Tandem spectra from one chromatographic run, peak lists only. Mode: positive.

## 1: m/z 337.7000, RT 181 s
strong (>30%): 331.1703 315.1581 293.1381 271.1275 251.0811 240.1073 233.0693 207.0541 205.0931 196.0853 189.0436 183.0796 181.0415 175.0267 161.0643 133.0856 125.0500 89.0618
medium (5-30%): 305.1499 294.1433 261.1059 257.1086 249.1181 245.0428 244.1738 239.1442 233.0237 227.1003 204.1331 183.1033 168.0733 126.0429 111.0547 109.0616 107.0866 100.9912

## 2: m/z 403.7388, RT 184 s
strong (>30%): 383.1483 368.1250 354.1100 353.1034 343.1187 337.1089 336.0986 330.1110 321.0770 316.0880 315.0870 310.0815 307.0970 291.1005 280.1018 272.1485 270.0805 269.0762 265.0905 263.0771 261.0936 251.1087 248.0802 247.0694 245.0671 236.0847 233.0923 219.0812 217.0853 167.0729 159.0809 133.0866 89.0600
medium (5-30%): 315.0435 264.0789 107.0463

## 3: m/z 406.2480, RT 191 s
strong (>30%): 404.2090 403.7077 239.1554 133.0854 89.0604
medium (5-30%): 403.2032 391.2029 381.7155 381.2025 319.0348 281.0957 277.0969 261.1319 257.0701 251.0767 233.1573 233.0698 229.1245 217.0905 185.0431 177.1175 177.0264 168.1145 151.0418 131.0694 102.0707 87.0424

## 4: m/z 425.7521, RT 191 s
strong (>30%): 233.0711 177.1156 133.0862 89.0611
medium (5-30%): 423.1968 420.2175 409.1761 347.1371 321.1226 318.1426 305.1645 277.0927 262.2945 262.1224 251.0869 243.1199 240.1127 221.1408 207.0562 201.1282 196.0885 181.0384 180.0789 155.0252 151.0418 144.0730 131.0505 95.0924 90.0671 87.0443

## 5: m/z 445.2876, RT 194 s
strong (>30%): 177.1125 133.0862 89.0594
medium (5-30%): 426.7372 425.7166 425.2224 386.1597 381.2018 375.2053 331.1678 316.1458 293.1533 287.1492 283.1760 278.1002 277.0922 251.0849 240.1190 239.1526 233.0647 225.1298 221.1375 209.1540 195.1295 195.1045 189.0521 181.0424 175.1082 137.0961 131.0715 125.0921 111.0755 102.0687 97.0305 87.0476 80.0564

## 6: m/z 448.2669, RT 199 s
strong (>30%): 177.1124 133.0874 89.0611
medium (5-30%): 419.2260 393.2172 391.1925 375.1948 349.1810 331.1713 321.1197 287.1522 277.0956 262.1217 239.1472 233.0708 221.1396 218.0953 207.0507 195.1186 175.0949 102.0690

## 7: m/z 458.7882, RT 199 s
strong (>30%): 133.0853 89.0605
medium (5-30%): 435.2168 349.1853 331.1708 320.1919 291.1385 283.1720 278.1336 277.1049 252.0911 247.1295 239.1484 208.1042 207.0828 183.0628 180.0789 177.1148 175.0939 162.0938 162.0583 149.0975 148.0416 142.0792 135.0728 131.0717 125.1012 124.0787 117.0731 111.0819 90.0651 87.0430 80.0524 73.0296

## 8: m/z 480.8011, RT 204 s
strong (>30%): 177.1110 133.0866 89.0612
medium (5-30%): 479.2558 347.1692 287.1479 245.1340 239.1481 221.1368 219.1254 195.1243 175.0941 157.0877 134.0916 131.0717 124.0819 109.0637 102.0687 96.0952 90.0632 87.0465 73.0309
weak (<5%): 424.1993 409.2236 391.2000 265.1701 261.1059 230.0541 207.1001 117.0877 115.0787 80.0551

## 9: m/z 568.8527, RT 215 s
strong (>30%): 184.0735
medium (5-30%): 567.3077 566.3411 566.2622 552.2782 549.2998 509.2770 482.2994 423.2309 410.2227 398.0328 379.2138 359.1490 327.1261 319.0880 311.1413 283.1764 275.0972 255.0114 244.1144 221.1457 197.1181 185.0555 177.1129 177.0938 167.0729 153.0521 147.0835 137.0590 133.0841 133.0675 125.0045 117.0903 98.9743 93.0700 89.0614

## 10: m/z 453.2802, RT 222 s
strong (>30%): 453.2835 451.2638 433.2539
medium (5-30%): 451.1697 450.2159 437.2431 436.2893 435.2699 433.2089 415.1423 407.2155 393.2198 393.1848 335.1895 295.1847 294.1534 288.1762 275.0964 264.0552 255.1388 253.1428 252.1765 234.1253 189.0878 187.1486 175.0978 161.0548 149.0621 140.0687 138.1264 133.0878 133.0345 124.0920 111.0819 93.0567 87.0406

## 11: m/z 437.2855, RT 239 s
strong (>30%): 437.2858 435.2696 435.2352
medium (5-30%): 424.2190 419.2758 417.2577 391.2129 379.2407 377.2308 331.0653 330.0986 310.8355 308.1869 307.1816 299.2021 267.1153 260.1152 248.1226 222.1842 221.9972 219.1373 218.1508 217.0492 201.1336 191.1084 179.1099 177.0556 175.0851 169.0166 165.0557 153.0798 153.0601 146.1117 145.0737 123.0602 79.0523

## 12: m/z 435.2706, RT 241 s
strong (>30%): 435.2716
medium (5-30%): 433.2241 424.8063 419.2772 417.2632 377.2349 377.1944 375.2071 319.1513 318.1960 317.1702 317.1170 289.1812 277.1183 266.0914 263.0932 234.0918 232.1095 231.0337 221.0724 219.1346 218.1129 215.1058 206.1178 204.0676 191.0729 167.0704 161.0964 156.0833 153.0874 149.0270 137.0962 127.0420 125.0663 123.0758 83.0502

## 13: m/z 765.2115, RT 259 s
strong (>30%): 177.1124 175.0982 133.0865 89.0609
medium (5-30%): 763.4485 652.1766 482.7721 468.2360 456.2288 398.2317 385.1321 385.0611 371.2174 370.2512 341.1935 327.2047 287.1764 283.1711 276.1643 261.0542 245.1361 239.1519 207.0999 203.1299 188.1018 174.0768 166.0885 146.0903 144.0724 124.0826 117.0929 107.0783 102.0664 90.0632 87.0429 80.0542

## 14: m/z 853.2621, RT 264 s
strong (>30%): 133.0859 89.0609
medium (5-30%): 850.2220 834.4844 620.2156 518.0969 508.1367 501.1400 434.2892 397.2453 328.2046 314.6630 283.1738 275.0954 247.1505 239.1468 230.1528 221.1405 210.1106 199.0897 192.0672 188.1016 181.0818 178.1175 178.0928 177.1132 168.1062 166.0905 146.0894 135.1003 124.0893 122.0414 117.0905 115.0765 106.0419 87.0445

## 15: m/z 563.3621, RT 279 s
strong (>30%): 561.3355 546.3044 545.3043 507.3100 462.2760 461.2703 449.3216 448.2838 419.2414 396.1837 363.1505 351.1753 349.1533 335.1799 313.1786 309.1618 301.1761 279.1042 265.1447 251.1584 251.1197 231.1205 223.0938 207.1401 189.0440 188.1033 187.2058 181.0878 177.1111 177.0515 149.0926 131.0870 125.0917 111.0442 109.1385 89.0593

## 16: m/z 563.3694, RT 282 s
strong (>30%): 563.3684
medium (5-30%): 561.3340 519.2324 510.2549 505.3194 496.8843 493.7818 481.2635 447.2632 445.2584 389.2576 360.1850 327.1638 305.2157 305.1548 293.1091 283.1811 251.1229 245.1361 237.1117 224.1717 215.1556 207.1371 183.0938 181.1199 181.0020 177.0541 151.1127 149.1035 146.0276 133.0840 131.0710 123.0426 117.0364 115.0564 55.0711

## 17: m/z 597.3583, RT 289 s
strong (>30%): 597.3589
medium (5-30%): 595.3384 594.2944 479.2420 439.2350 437.2319 410.2373 409.2596 385.1740 353.2316 319.1447 297.1403 283.1541 275.1575 267.1172 257.1975 247.1260 230.2470 229.1544 227.1311 213.1181 211.1026 189.0794 187.1156 177.0795 173.1241 157.1023 154.1263 137.0983 137.0587 127.1114 126.1031 125.0962 107.0885 99.0479 95.0865

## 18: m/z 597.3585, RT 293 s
strong (>30%): 597.3596
medium (5-30%): 595.3412 594.2737 580.3394 579.3483 551.3099 455.2379 453.2495 438.2629 432.7978 423.2313 423.1935 391.2376 353.2194 351.2105 335.2201 326.0229 325.1713 323.1734 321.0547 293.1431 276.0847 265.1046 247.1512 231.0940 229.1787 228.1331 223.1312 222.1547 192.1506 189.0865 167.0497 157.0850 143.0874 127.0830 99.0437

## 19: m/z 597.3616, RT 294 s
strong (>30%): 597.3584
medium (5-30%): 595.3460 571.3995 550.2582 439.1623 437.2357 423.1974 410.1876 409.1919 396.2152 387.1400 385.1664 379.2083 375.1064 353.2260 290.1808 267.1266 266.1139 249.1004 245.1329 245.1111 237.1239 235.1348 227.1248 223.1204 213.0940 211.0940 209.1261 207.1246 199.0969 189.1220 184.0745 156.0185 133.0827 126.1031 125.0971

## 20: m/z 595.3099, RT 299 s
strong (>30%): 595.3084 593.3322 407.2051
medium (5-30%): 593.3925 561.3782 534.2416 468.1087 454.2315 441.1862 437.2172 419.2371 409.2154 377.1942 329.2527 308.1976 305.1010 274.1623 268.1287 250.1120 249.1121 245.1496 229.0732 227.1277 211.0930 209.0789 195.1018 182.0779 153.0923 141.1384 139.0782 127.0779 125.0974 123.0824 117.0903 112.0832 95.0905

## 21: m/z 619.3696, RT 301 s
strong (>30%): 558.0191 540.0076 477.9919 455.9898 227.1254 189.1125
medium (5-30%): 617.3690 602.3752 581.2967 543.3438 541.0140 475.9933 459.2796 424.1664 415.9837 413.9720 395.9722 394.9812 393.9701 391.9659 352.9522 351.9699 329.9585 317.1739 293.0424 289.1259 283.1731 269.0003 267.1223 253.1407 247.9332 200.9815 191.1033 181.1227 110.1033 95.0867

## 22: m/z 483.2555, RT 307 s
strong (>30%): 483.2560 239.1237
medium (5-30%): 481.2726 462.2110 364.0614 337.1747 295.1553 273.1665 267.1176 253.1415 251.1651 239.9040 225.1655 224.0939 223.1142 217.1439 213.1094 211.0965 203.1211 199.1073 197.1319 189.1135 177.0821 175.1449 167.1046 157.1048 151.1108 137.0633 135.0799 127.0800 125.0987 125.0631 124.0502 121.0997 116.0796 95.0845

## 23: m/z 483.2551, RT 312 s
strong (>30%): 483.2563
medium (5-30%): 481.3593 481.3029 481.2679 441.3314 429.2962 409.1670 359.1693 335.2201 333.2144 311.1205 297.1845 266.1012 261.0994 255.0562 239.1370 239.1032 229.1548 226.0752 225.1226 217.0818 211.0999 209.1257 191.1034 189.0961 187.1105 175.1057 165.1276 165.0837 155.1072 149.0975 147.0861 145.1027 125.0960 121.0627 101.0673

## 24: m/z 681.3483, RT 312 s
strong (>30%): 681.3479
medium (5-30%): 679.4534 679.3591 679.2816 503.3243 493.2379 469.2816 467.2562 451.1853 438.2150 437.2121 411.2142 397.2186 380.2114 369.1906 365.2393 365.1990 345.1631 329.2168 311.1064 308.2083 268.1386 267.1198 266.9432 261.1541 249.1170 247.1358 227.1258 226.1501 211.0950 191.0674 190.1162 177.1010 171.1049 125.0967 95.0517

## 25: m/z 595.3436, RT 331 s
strong (>30%): 595.3447
medium (5-30%): 593.3362 592.3763 502.2968 478.2770 436.2496 435.2324 409.2156 408.2438 407.2431 376.0404 367.2134 317.1877 317.1274 309.1422 275.1253 239.1301 227.1272 223.1305 209.1135 205.0786 199.0941 197.1299 193.1241 187.1403 177.1273 175.1187 166.1347 155.0921 143.0921 139.0852 135.0819 112.0663 107.0875 95.0837 93.0681

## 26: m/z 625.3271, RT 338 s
strong (>30%): 623.0317 622.0286
medium (5-30%): 625.3201 623.3387 540.0049 477.9911 465.2428 455.9859 395.9621 393.9714 351.9568 331.9532 229.1590 227.1258 211.0949 199.1561 125.0969
weak (<5%): 559.0136 558.0142 541.0089 491.2981 478.9838 475.9861 437.2164 413.9740 383.6711 366.1967 329.9506 324.1344 295.1622 247.9378 223.1249 193.0809 189.1325 111.8893 97.1051

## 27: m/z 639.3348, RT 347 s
strong (>30%): 639.3359
medium (5-30%): 637.3596 481.2592 465.2470 452.2487 451.2361 449.2489 439.2516 437.2169 435.2447 429.2505 423.1906 367.1805 305.1797 287.1561 271.0847 241.1273 239.1282 229.0913 227.1281 225.0671 223.1274 211.1258 211.0942 203.1241 195.0990 189.1137 189.0878 177.1115 175.1143 161.0963 159.1007 157.0893 139.1181 133.1024 125.1011

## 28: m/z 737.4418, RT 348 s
strong (>30%): 737.4442
medium (5-30%): 735.4202 734.3947 693.3339 684.4274 579.3391 578.3351 577.3374 565.3228 549.3348 472.8515 467.2004 410.2204 409.2146 397.1792 394.2318 385.1861 373.2306 369.2210 351.2111 331.2287 327.1206 282.1700 279.2339 277.1413 259.1528 249.1651 227.1293 219.1817 190.1188 189.1152 179.0728 165.0942 151.1201 127.1497 109.0678

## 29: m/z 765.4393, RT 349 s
strong (>30%): 765.4382
medium (5-30%): 763.4266 745.3757 595.3477 578.3464 577.3284 467.2060 437.2123 351.2070 291.1964 245.1510 227.1269 211.0963 189.1141 184.0747 171.1031
weak (<5%): 762.4260 521.3033 455.2581 423.2153 397.2186 354.1448 353.2290 352.2099 309.1600 275.1942 223.1384 197.0903 177.1139 174.1400 151.1104 139.0835 137.1009 129.0886 112.0854 95.0886

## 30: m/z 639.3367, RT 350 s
strong (>30%): 639.3354
medium (5-30%): 637.4120 637.3553 637.2682 636.3518 623.4261 521.3405 519.3190 469.2429 465.2446 455.2622 452.2330 451.2225 437.3008 423.1997 421.2716 396.2077 369.1715 351.2202 329.1771 327.1821 279.1629 264.1912 255.1516 247.0763 239.1254 233.1635 227.1280 225.1151 223.1563 183.1222 161.0990 143.0756 133.0736 125.1012 123.1156

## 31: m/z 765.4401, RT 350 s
strong (>30%): 765.4387
medium (5-30%): 763.4365 762.4380 761.4789 665.3506 577.3367 467.2106 437.2149 413.2213 399.2390 371.2137 351.2143 325.2074 309.2405 265.1428 249.1560 245.2952 227.1272 211.0919 209.0793 196.1353 189.1125 184.0754 171.1022
weak (<5%): 617.3745 575.3152 571.3381 553.3414 409.2797 311.2117 291.1963 269.1243 246.1318 193.0932 131.0882 125.0973

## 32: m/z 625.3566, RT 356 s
strong (>30%): 625.3555 623.0283 622.0302
medium (5-30%): 623.4199 623.3748 559.0228 540.0092 477.9938 475.9913 465.2395 456.2844 443.2681 437.2487 437.2082 416.9722 415.9664 415.2350 410.2249 409.2218 387.2422 321.2336 315.1945 311.0610 301.1315 293.2220 291.9365 241.1682 229.1269 227.1313 225.0973 195.1076 193.1238 173.1350 167.1112 151.1154 137.1254

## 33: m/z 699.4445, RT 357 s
strong (>30%): 699.4420
medium (5-30%): 697.4329 697.4138 696.4128 653.3420 648.3885 645.8808 639.3604 606.4264 605.4178 540.3224 443.2091 367.1826 309.2733 291.1985 227.1259 155.1121 149.0968 133.0875
weak (<5%): 509.2992 454.2148 391.2958 351.2202 337.1922 324.1668 299.1613 287.1597 257.1468 215.1263 208.1100 180.1163 176.1165 173.0933 163.0943 98.1026 95.0869

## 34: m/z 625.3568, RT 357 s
strong (>30%): 623.0290 622.0283
medium (5-30%): 625.3536 623.3868 623.3451 558.0161 540.0093 478.9890 477.9867 455.9821 393.9762 351.9537 309.9519 309.2752 289.9494 237.0751 178.1121
weak (<5%): 606.4266 591.3585 469.2456 465.2481 455.2281 437.2232 415.9627 407.2577 369.2059 331.9598 289.1779 255.1866 217.1464 211.0947 181.9840 149.1340 135.1145 135.0543 123.0825

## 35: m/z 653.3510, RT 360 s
strong (>30%): 653.3487
medium (5-30%): 651.3651 650.4197 650.3550 609.3240 535.3008 481.2636 479.2634 466.2507 465.2457 450.3056 449.1779 437.2185 327.1927 310.2791 309.2805 306.1314 239.1267 227.1250 221.1373 217.1932 193.1167 193.0888 177.1105 168.1067 165.1611 164.0739 157.0935 133.0890 129.0953 125.0989 102.0871 102.0682 101.0775 97.1031 95.0749

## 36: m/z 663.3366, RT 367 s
strong (>30%): 663.3375
medium (5-30%): 661.4120 661.3985 661.3825 661.3402 647.3589 610.3585 608.4068 565.3279 561.3901 556.3202 544.3823 543.3804 441.2200 427.2699 345.2039 321.1817 283.1970 255.1421 237.1273 227.1958 227.1306 219.1170 217.1229 205.1273 193.1569 190.1217 189.1160 177.1143 167.1076 157.1276 156.0137 147.1187 133.0829 121.0671 97.1012

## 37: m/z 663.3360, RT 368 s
strong (>30%): 663.3361
medium (5-30%): 661.4258 661.3875 649.0582 561.3693 521.2451 516.8125 462.5246 424.2895 407.2157 399.2234 397.2300 395.2407 367.2840 353.2235 312.2315 309.2301 278.1835 265.1646 257.1736 228.2138 227.2016 227.1281 225.1271 221.1347 221.1167 217.1640 213.1169 203.1272 198.0848 183.1707 181.1209 167.1065 109.1002 95.0877 95.0478

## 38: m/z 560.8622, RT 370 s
strong (>30%): 227.2010
medium (5-30%): 245.1422 228.2034 93.0706
weak (<5%): 512.3318 460.2405 429.2057 421.2403 403.2471 361.1650 338.1402 338.0852 333.1964 305.1690 297.1841 269.0494 265.2152 239.1470 229.1398 225.1301 217.1167 207.0944 205.0390 178.1282 177.1122 165.1046 163.1504 157.0836 149.0854 144.0755 137.0613 133.0854 117.0732 109.0994 109.0679 95.0911

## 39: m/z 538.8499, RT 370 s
strong (>30%): 227.2008
medium (5-30%): 537.3337 429.2263 229.1488 228.2050 193.1238 177.1150 149.0976 109.1029 93.0718 89.0587
weak (<5%): 456.7183 443.2665 441.2612 407.2480 395.2729 394.3311 321.2514 290.1609 275.2122 228.1538 219.1407 215.1293 211.0855 199.1521 183.0754 165.0867 133.0826 129.0909 125.0968 121.0649 119.0596 95.0867 90.0595 89.0456 86.0643

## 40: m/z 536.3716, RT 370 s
strong (>30%): 227.2011
medium (5-30%): 345.2114 333.1896 257.0607 228.2059 228.1671 227.1215 201.1509 133.0838 107.0867 89.0600 80.0525
weak (<5%): 525.3178 482.3832 357.1155 353.7141 332.1685 329.2653 303.1703 267.1571 263.0758 244.1801 243.1418 221.1367 211.0872 189.1373 173.1324 149.0976 139.0948 135.1192 123.1113 109.0658 97.0620 95.0809 81.0839 81.0695

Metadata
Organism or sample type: Homo sapiens
MS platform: maXis
Preparation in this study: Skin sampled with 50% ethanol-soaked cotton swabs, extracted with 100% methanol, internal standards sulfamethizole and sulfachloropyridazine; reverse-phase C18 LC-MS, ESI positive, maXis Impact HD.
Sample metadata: time: clinic visit; side: Right; method: reverse phase C18, ESI positive, maXis Impact HD; material: face skin swab; treatment: immunosuppressant therapy after organ transplant; clinical group: transplant recipients, chronic illness; extract: methanol 100%
Study: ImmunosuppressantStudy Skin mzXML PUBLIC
